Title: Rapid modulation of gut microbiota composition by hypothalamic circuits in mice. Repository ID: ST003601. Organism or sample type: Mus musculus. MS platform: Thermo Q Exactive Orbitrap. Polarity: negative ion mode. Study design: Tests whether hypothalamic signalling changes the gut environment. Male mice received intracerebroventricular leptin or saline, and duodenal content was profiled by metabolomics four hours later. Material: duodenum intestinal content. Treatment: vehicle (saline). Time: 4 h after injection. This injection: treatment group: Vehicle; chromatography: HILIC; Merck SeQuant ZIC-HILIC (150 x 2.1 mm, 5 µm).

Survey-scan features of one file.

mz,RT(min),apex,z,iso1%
170.0470,3.53,1.7e5,-,-
116.0367,3.53,1.5e5,-,-
310.0968,3.53,1.4e5,-,-
182.0235,3.53,1.3e5,-,-
263.0381,3.53,1.1e5,-,-
101.0255,3.53,7.1e4,-,-
189.0541,3.53,7.0e4,-,-
112.9906,3.53,6.2e4,-,-
336.1126,3.53,5.4e4,-,-
278.9857,3.53,5.2e4,-,-
125.0005,3.53,4.8e4,-,-
111.0102,3.53,4.8e4,-,-
190.0191,3.53,4.2e4,-,-
91.0222,3.53,3.1e4,-,-
391.2703,3.53,2.9e4,-,-
209.0422,3.59,8.0e5,1,7
672.4701,3.59,4.4e5,-,-
183.0067,3.59,2.7e5,-,-
193.0362,3.59,2.1e5,-,-
247.0632,3.59,9.6e4,-,-
89.0279,3.59,8.8e4,-,-
229.0099,3.59,8.4e4,-,-
166.0520,3.59,7.8e4,-,-
171.0675,3.59,5.0e4,-,-
251.0410,3.59,3.8e4,-,-
127.9407,3.59,2.8e4,-,-
135.0326,3.64,2.3e5,-,-
210.0263,3.64,2.1e5,-,-
296.0810,3.64,2.0e5,-,-
90.9814,3.64,1.5e5,-,-
850.3691,3.64,1.2e5,-,-
717.4742,3.64,9.6e4,-,-
90.9950,3.64,5.3e4,-,-
203.9978,3.64,5.1e4,-,-
182.0313,3.64,5.1e4,-,-
110.0261,3.64,4.5e4,-,-
233.0129,3.64,4.0e4,-,-
852.3722,3.64,3.7e4,-,-
91.0169,3.64,3.2e4,-,-
123.0213,3.64,3.0e4,-,-
